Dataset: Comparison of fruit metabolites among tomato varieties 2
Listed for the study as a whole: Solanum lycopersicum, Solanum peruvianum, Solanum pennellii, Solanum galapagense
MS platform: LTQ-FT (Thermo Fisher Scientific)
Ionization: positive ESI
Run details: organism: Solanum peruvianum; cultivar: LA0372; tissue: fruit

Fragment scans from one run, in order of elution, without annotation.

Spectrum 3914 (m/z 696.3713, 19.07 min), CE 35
222.208:96 223.251:35 236.236:7 293.217:100 294.205:77 457.174:23 458.363:35 474.375:23 475.373:66 514.328:20 531.247:25 532.402:66 678.367:32 679.407:75

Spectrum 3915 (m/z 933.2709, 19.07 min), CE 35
302.216:5 317.235:82 479.058:21 771.063:100

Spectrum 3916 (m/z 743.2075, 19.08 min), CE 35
303.171:100 345.199:6 435.091:8 449.012:7 464.970:22 490.912:6 507.193:3 556.760:3 581.111:7 597.107:17 610.812:19 664.865:3 724.232:7 725.080:5

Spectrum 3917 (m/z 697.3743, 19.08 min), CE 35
222.176:78 223.160:58 293.222:86 294.259:100 295.255:43 458.264:37 459.274:39 475.310:32 476.393:49 515.383:24 532.361:32 533.415:68 679.313:40 680.317:81

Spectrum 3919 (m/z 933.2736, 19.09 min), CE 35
302.046:7 317.133:88 479.092:25 771.057:100

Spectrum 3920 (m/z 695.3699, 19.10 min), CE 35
222.113:73 236.061:5 293.182:100 457.198:30 474.241:46 513.455:16 531.276:50 677.323:14 678.332:37

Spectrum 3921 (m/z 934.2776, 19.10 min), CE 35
302.056:4 303.162:3 317.087:68 318.087:39 479.014:14 480.051:12 771.318:33 772.108:100

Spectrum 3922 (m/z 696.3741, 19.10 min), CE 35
221.187:7 222.152:81 223.218:40 293.210:100 294.305:82 457.212:18 458.292:33 474.282:29 475.389:65 514.434:18 531.400:24 532.404:66 678.400:32 679.408:66

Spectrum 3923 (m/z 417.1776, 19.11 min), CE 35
131.114:15 253.098:59 256.166:18 273.100:23 274.274:17 284.864:30 288.335:21 299.221:14 326.286:50 333.225:24 361.324:14 387.130:70 399.328:100 400.477:29

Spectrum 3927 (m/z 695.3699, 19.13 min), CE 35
221.265:8 222.199:66 236.229:6 293.156:100 456.408:2 457.335:27 474.310:48 512.831:2 513.465:15 531.300:47 677.400:19 678.346:38

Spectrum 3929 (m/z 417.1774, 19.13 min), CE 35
177.146:19 216.185:50 217.140:47 227.193:19 265.157:11 278.326:10 296.053:28 298.151:10 353.193:12 371.229:26 372.988:13 381.291:58 385.138:11 399.285:100

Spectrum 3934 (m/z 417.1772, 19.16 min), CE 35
198.799:21 216.065:89 217.094:56 278.042:17 287.253:17 330.252:17 363.119:24 371.043:36 373.289:17 374.003:18 381.379:24 398.393:37 399.279:100 407.831:20

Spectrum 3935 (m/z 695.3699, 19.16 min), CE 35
222.135:85 236.162:6 293.285:100 457.143:29 474.318:59 513.363:14 531.356:45 677.352:19 678.367:48

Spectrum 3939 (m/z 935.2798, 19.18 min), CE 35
302.103:5 303.197:4 317.074:60 318.092:49 319.128:26 479.067:11 480.083:14 481.150:12 771.336:19 772.319:40 773.140:100

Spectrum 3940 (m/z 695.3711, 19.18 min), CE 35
221.160:7 222.148:79 236.160:7 293.287:100 457.230:30 474.301:55 513.368:14 531.275:51 532.390:2 677.348:19 678.334:44 679.371:2

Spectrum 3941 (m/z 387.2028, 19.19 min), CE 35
207.121:100 225.025:44 240.953:14 266.899:16 278.263:16 283.089:13 341.080:13 357.173:27 367.441:51 368.675:25 369.322:40 370.062:30 377.913:49 378.655:38

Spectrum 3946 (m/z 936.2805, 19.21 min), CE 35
302.018:4 317.152:46 318.187:51 319.175:28 320.184:12 478.976:7 480.055:10 481.104:14 482.192:7 771.149:4 772.024:20 773.185:39 774.112:100 917.450:4

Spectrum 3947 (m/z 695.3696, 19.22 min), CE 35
222.167:67 236.282:5 293.195:100 310.239:3 403.150:2 457.257:30 474.291:55 513.310:20 531.328:41 677.328:15 678.358:42

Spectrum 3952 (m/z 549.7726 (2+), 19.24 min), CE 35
207.190:30 295.180:21 324.935:25 384.219:24 441.291:22 462.273:24 485.904:31 505.142:25 522.103:25 531.338:100 532.280:41 540.200:25 624.323:76 755.353:27

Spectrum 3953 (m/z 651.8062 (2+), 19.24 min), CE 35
314.295:13 369.303:16 472.414:17 489.229:32 490.353:18 570.317:15 591.465:41 592.382:68 615.145:19 633.236:43 634.300:57 666.425:12 778.724:15 828.428:100

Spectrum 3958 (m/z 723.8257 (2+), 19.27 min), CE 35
363.314:22 430.289:20 440.743:34 543.086:44 549.258:22 561.097:20 661.605:18 678.514:19 687.204:34 704.628:33 705.259:80 705.940:100 741.422:25 827.512:19

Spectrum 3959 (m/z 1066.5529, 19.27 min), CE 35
430.310:3 592.496:2 1048.447:100

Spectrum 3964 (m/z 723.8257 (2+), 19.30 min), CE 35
495.512:20 547.137:24 562.533:28 604.109:21 656.585:36 681.090:35 688.580:27 689.198:34 696.896:24 705.348:100 706.288:58 715.133:25 868.407:36 933.188:23

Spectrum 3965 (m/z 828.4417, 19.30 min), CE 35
606.444:9 666.290:8 750.348:6 768.352:100 810.367:7

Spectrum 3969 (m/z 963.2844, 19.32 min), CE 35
302.147:6 317.160:81 479.027:26 801.026:100

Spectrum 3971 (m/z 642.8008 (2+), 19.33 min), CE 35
419.451:11 429.201:17 430.267:42 431.390:12 449.136:10 478.345:17 598.140:18 606.173:18 610.359:22 611.626:15 614.530:26 624.297:100 625.397:90 815.856:12

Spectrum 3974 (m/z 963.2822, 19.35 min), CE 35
302.145:7 317.080:87 479.087:22 800.995:100

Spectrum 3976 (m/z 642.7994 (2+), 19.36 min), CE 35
195.027:16 430.342:29 448.035:14 478.177:12 480.017:27 588.079:17 598.506:17 606.245:25 610.308:14 614.384:58 615.429:14 624.296:100 625.417:84 626.450:20

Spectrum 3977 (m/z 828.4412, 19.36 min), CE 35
519.314:2 606.319:13 666.313:38 750.417:5 768.378:100 810.363:7

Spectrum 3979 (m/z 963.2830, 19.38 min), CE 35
302.211:6 317.165:72 479.081:24 801.053:100

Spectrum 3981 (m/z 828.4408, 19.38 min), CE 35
519.358:3 606.315:12 666.391:32 721.244:2 750.549:5 768.324:100 810.400:7

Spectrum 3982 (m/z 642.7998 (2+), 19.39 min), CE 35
429.372:24 430.278:38 431.410:15 448.143:16 449.233:14 463.274:12 480.279:25 555.302:12 598.242:17 607.293:18 614.268:24 615.218:16 624.313:100 625.360:83

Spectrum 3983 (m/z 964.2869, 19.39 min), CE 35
274.071:2 302.050:8 303.263:3 317.151:99 318.221:34 461.108:2 479.030:21 480.068:13 801.087:72 802.093:100

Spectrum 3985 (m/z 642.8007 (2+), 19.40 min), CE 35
429.265:17 430.370:31 448.165:17 449.317:12 480.177:24 562.231:12 567.353:18 598.312:16 606.174:14 610.342:11 614.280:47 624.191:87 625.303:100 982.715:13

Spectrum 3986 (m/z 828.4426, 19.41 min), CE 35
519.296:3 606.238:8 666.382:10 721.290:2 750.430:4 768.322:100 810.396:8

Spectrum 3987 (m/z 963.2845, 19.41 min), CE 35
302.133:7 317.073:78 479.010:23 801.000:100

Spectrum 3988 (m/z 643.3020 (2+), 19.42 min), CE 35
297.147:6 318.141:5 413.223:6 431.211:6 450.576:5 476.620:5 478.325:5 481.350:11 562.278:5 615.058:13 625.349:100 692.173:5 746.335:5 822.404:5

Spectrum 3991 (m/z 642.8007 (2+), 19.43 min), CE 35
429.198:16 430.323:39 431.376:21 445.486:11 448.254:23 478.351:10 480.204:9 513.386:10 567.238:13 606.266:13 610.214:21 614.220:27 624.328:72 625.356:100

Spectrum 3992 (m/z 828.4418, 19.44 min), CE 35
519.207:3 606.305:5 721.276:2 750.409:5 768.334:100 810.363:8

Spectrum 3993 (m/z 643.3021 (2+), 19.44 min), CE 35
407.792:8 413.447:7 431.281:8 450.237:7 463.172:10 481.095:18 495.543:9 549.274:8 583.026:10 592.954:7 615.078:14 624.712:18 625.377:100 687.364:17

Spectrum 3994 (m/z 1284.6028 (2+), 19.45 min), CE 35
588.358:8 606.342:44 666.335:7 767.908:4 768.508:25 810.339:4 828.389:6 1062.379:6 1092.470:5 1122.385:5 1206.341:7 1223.952:17 1224.605:100 1266.525:15

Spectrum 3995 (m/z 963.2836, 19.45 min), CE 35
302.092:5 317.105:79 479.077:23 801.025:100

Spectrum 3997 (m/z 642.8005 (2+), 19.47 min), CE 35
398.305:13 429.280:23 430.367:48 431.219:19 478.726:14 480.249:23 513.078:17 592.985:13 598.405:14 606.219:23 610.378:19 614.317:64 624.264:100 625.369:97

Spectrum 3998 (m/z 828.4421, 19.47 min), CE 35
519.304:2 606.338:5 750.320:6 768.376:100 810.337:8

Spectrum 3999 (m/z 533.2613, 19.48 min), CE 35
151.192:3 165.142:3 191.142:3 209.185:85 371.132:100

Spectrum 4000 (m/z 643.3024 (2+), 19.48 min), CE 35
399.019:5 431.372:5 469.281:6 471.815:6 478.263:13 513.225:10 521.210:7 553.249:5 561.858:6 598.302:5 607.406:6 611.388:6 615.304:5 625.306:100

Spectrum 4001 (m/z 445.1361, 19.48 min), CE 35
177.107:24 193.169:4 255.197:9 269.089:12 273.335:28 276.159:5 319.305:7 324.215:39 337.893:10 352.978:30 356.156:100 410.219:5 426.099:7 427.154:47

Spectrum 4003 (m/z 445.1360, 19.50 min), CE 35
161.054:6 177.068:35 273.199:45 274.212:21 306.306:15 324.150:39 325.393:8 337.941:10 353.224:46 356.193:100 383.098:11 399.299:9 426.335:12 427.095:45

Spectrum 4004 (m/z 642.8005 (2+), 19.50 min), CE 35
398.361:16 429.300:30 430.177:29 431.177:11 448.350:9 449.263:12 480.143:18 570.810:9 598.186:9 610.114:12 614.360:42 615.173:18 624.192:100 625.331:73

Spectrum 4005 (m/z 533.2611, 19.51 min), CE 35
151.094:3 165.206:2 191.213:4 193.222:3 209.260:78 371.011:100

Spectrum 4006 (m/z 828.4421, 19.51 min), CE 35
507.219:2 519.246:3 606.204:7 666.324:3 750.451:6 768.322:100 810.357:7

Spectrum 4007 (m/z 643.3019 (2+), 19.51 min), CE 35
413.267:10 450.129:7 478.334:7 481.106:19 560.202:6 561.657:7 585.308:6 599.187:7 607.490:9 615.276:6 624.519:13 625.366:100 760.903:6 786.007:11

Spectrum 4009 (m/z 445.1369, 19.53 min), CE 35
145.130:12 172.063:12 177.224:35 199.233:11 210.192:23 255.201:56 256.218:48 273.230:100 274.330:95 353.228:57 391.049:15 415.043:17 416.327:15 427.429:34

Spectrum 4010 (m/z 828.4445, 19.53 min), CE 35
519.329:2 606.357:7 666.440:3 750.396:6 768.328:100 810.505:5

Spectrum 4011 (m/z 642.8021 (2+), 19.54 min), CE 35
398.178:10 429.325:19 430.229:27 448.101:12 467.519:11 480.353:11 513.168:14 514.202:10 598.384:10 610.207:18 611.595:11 614.276:17 624.240:76 625.263:100

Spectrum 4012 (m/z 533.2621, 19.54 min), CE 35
237.138:26 293.308:43 294.302:28 350.988:14 371.165:64 442.122:15 444.372:19 466.380:14 480.429:30 490.017:13 497.563:56 511.045:19 514.931:100 524.980:17

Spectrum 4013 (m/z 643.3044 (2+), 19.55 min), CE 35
235.138:4 292.276:3 430.255:8 478.259:5 481.042:7 514.172:5 541.348:5 550.690:8 599.248:5 611.317:6 615.183:7 625.239:100 626.117:4 749.416:4

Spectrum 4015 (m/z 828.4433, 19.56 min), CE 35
519.328:3 606.278:6 666.341:3 750.492:5 768.329:100 810.448:5

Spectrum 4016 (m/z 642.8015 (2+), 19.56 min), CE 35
429.406:23 430.331:55 431.228:18 449.394:17 478.332:14 513.392:11 527.239:13 541.339:14 548.690:19 598.202:11 610.269:15 614.324:34 624.213:100 625.247:86

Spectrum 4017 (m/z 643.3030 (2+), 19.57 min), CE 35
263.638:7 413.163:9 426.313:4 449.029:15 478.229:13 481.400:11 485.449:6 513.397:5 541.552:12 599.117:8 607.549:5 611.101:7 615.229:12 625.267:100

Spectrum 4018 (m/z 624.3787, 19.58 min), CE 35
606.336:100

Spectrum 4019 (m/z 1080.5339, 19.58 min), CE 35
426.355:7 444.306:62 462.342:11 606.347:31 624.472:8 738.460:2 768.384:6 786.366:2 900.362:6 918.524:3 930.460:26 948.378:10 1062.411:100

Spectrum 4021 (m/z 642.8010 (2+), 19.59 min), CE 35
318.467:10 397.224:9 429.473:10 430.231:67 448.114:10 478.324:13 480.061:22 485.232:9 606.069:11 610.298:20 614.383:28 615.324:9 624.270:100 625.437:74

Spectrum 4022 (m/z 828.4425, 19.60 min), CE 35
519.303:3 606.356:6 750.422:4 768.374:100 810.446:6

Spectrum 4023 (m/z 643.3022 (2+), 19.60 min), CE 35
385.241:6 430.256:9 443.334:6 478.133:6 481.207:7 520.076:8 541.485:6 598.954:5 607.292:8 615.296:12 625.236:100 626.270:4 653.281:4 715.826:5

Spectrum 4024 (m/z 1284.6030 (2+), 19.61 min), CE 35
588.489:5 606.333:32 648.391:2 666.354:4 750.352:3 768.291:21 828.380:3 930.426:2 1062.504:5 1092.430:4 1122.399:3 1206.447:8 1224.447:100 1266.536:12

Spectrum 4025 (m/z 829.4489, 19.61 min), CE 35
607.327:5 751.506:6 768.794:18 769.445:100 811.334:8

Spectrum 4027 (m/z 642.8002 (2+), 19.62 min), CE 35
413.356:18 429.104:21 430.170:26 462.314:9 478.343:14 480.287:12 597.486:8 606.208:11 610.172:10 614.197:49 624.265:60 625.232:100 625.940:16 631.247:10

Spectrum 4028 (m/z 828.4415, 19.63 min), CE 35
519.250:3 606.346:5 750.500:5 768.328:100 810.453:6

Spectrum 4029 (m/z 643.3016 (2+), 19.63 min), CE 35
339.039:6 436.195:7 478.377:14 481.274:12 510.559:7 513.354:8 541.454:6 544.667:6 596.761:7 599.109:17 607.311:14 615.379:10 625.205:100 813.445:7

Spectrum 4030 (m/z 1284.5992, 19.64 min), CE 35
588.301:5 606.457:24 666.361:5 750.375:2 768.475:18 828.422:3 930.438:3 1062.546:3 1092.453:5 1122.289:2 1152.479:3 1206.545:11 1224.429:100 1266.468:11

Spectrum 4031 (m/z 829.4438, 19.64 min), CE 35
508.278:2 520.287:2 607.278:4 751.385:8 768.636:14 769.404:100 811.512:8

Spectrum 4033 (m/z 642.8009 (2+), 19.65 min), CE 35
195.099:12 429.260:19 430.246:47 448.449:10 480.144:11 513.298:13 597.865:12 598.982:20 606.245:17 607.251:18 614.283:30 615.228:12 624.267:59 625.355:100

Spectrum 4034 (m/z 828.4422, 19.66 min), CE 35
519.271:3 606.288:6 666.302:2 750.382:7 768.316:100 810.441:7

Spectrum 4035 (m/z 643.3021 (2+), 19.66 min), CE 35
273.949:12 399.059:8 466.969:9 480.298:7 497.236:17 539.932:7 541.448:7 557.173:9 597.231:8 599.035:11 607.394:10 615.353:9 625.210:100 626.296:9

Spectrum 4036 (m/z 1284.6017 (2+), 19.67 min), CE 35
588.365:6 606.365:30 648.381:4 666.334:5 750.449:4 768.445:18 828.173:4 1062.373:3 1092.441:3 1122.391:3 1152.406:2 1206.558:9 1224.515:100 1266.483:12

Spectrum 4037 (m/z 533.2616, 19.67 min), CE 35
209.105:25 294.335:24 370.990:19 402.007:20 412.055:17 445.870:13 452.485:17 466.406:14 469.119:21 497.964:33 500.327:15 515.134:100 516.277:23 524.834:21

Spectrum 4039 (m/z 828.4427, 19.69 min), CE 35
507.212:3 519.299:2 606.317:7 666.279:5 721.420:3 750.342:11 768.345:100 810.396:9

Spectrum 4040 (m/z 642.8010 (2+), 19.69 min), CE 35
195.049:10 292.384:11 398.381:12 429.342:20 430.330:44 431.360:17 449.065:13 480.253:22 598.196:23 599.271:16 610.298:15 614.194:47 624.174:76 625.352:100

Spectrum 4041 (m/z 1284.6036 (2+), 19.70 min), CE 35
588.419:10 606.386:41 666.409:6 750.474:5 768.471:25 810.411:3 828.353:8 1062.493:6 1092.439:6 1122.418:7 1152.288:3 1206.417:9 1224.402:100 1266.553:11

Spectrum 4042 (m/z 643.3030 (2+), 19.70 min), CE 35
317.284:6 404.195:10 406.424:5 431.313:6 478.347:7 479.230:5 511.147:5 541.218:11 555.260:9 582.341:6 599.159:21 607.342:19 615.243:11 625.203:100

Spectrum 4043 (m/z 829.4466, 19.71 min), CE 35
607.323:5 667.363:7 722.311:2 751.314:11 769.296:100 811.374:11

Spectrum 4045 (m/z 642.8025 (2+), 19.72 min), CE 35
398.231:16 429.255:17 430.351:21 448.377:15 449.393:13 466.118:10 478.774:10 480.353:16 606.305:19 610.265:13 614.213:67 624.300:68 625.394:100 886.131:12

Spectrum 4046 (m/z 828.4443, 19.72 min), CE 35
519.202:2 606.355:8 666.264:15 721.302:3 750.327:11 768.346:100 810.374:11

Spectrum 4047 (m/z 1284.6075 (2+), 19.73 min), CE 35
444.286:4 588.430:8 606.350:38 666.297:7 750.495:5 768.476:25 828.361:6 1062.264:8 1092.333:5 1122.413:13 1152.463:4 1206.521:11 1224.436:100 1266.514:13

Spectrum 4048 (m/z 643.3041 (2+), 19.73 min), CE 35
431.372:7 432.276:4 445.227:4 446.242:4 449.674:4 478.155:6 479.325:5 481.089:8 485.195:4 513.370:5 553.544:9 607.423:3 615.274:6 625.366:100

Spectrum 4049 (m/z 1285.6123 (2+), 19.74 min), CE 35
588.349:10 606.391:51 607.501:17 666.328:10 768.373:26 769.469:15 828.375:12 1062.427:16 1122.427:58 1123.442:22 1224.462:85 1225.427:100 1266.367:11 1267.478:12

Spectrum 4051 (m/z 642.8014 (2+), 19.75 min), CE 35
196.267:7 324.117:7 398.187:7 429.463:16 430.319:26 431.158:9 478.226:8 480.127:9 599.207:7 610.242:8 614.354:28 624.280:100 625.224:65 696.640:6

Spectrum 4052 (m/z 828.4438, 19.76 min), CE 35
507.293:2 519.298:3 606.228:10 666.373:18 750.456:8 768.400:100 810.341:7

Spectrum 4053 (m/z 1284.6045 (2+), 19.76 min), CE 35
588.432:6 606.380:29 666.414:4 750.303:4 768.379:21 828.408:3 1062.381:5 1092.462:4 1122.404:9 1206.685:7 1224.402:100 1266.589:10

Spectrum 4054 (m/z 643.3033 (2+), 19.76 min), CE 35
350.310:4 412.562:5 430.239:6 431.201:13 478.405:13 481.028:5 522.255:6 553.517:5 555.254:5 558.226:5 599.161:11 615.241:7 625.268:100 626.263:5
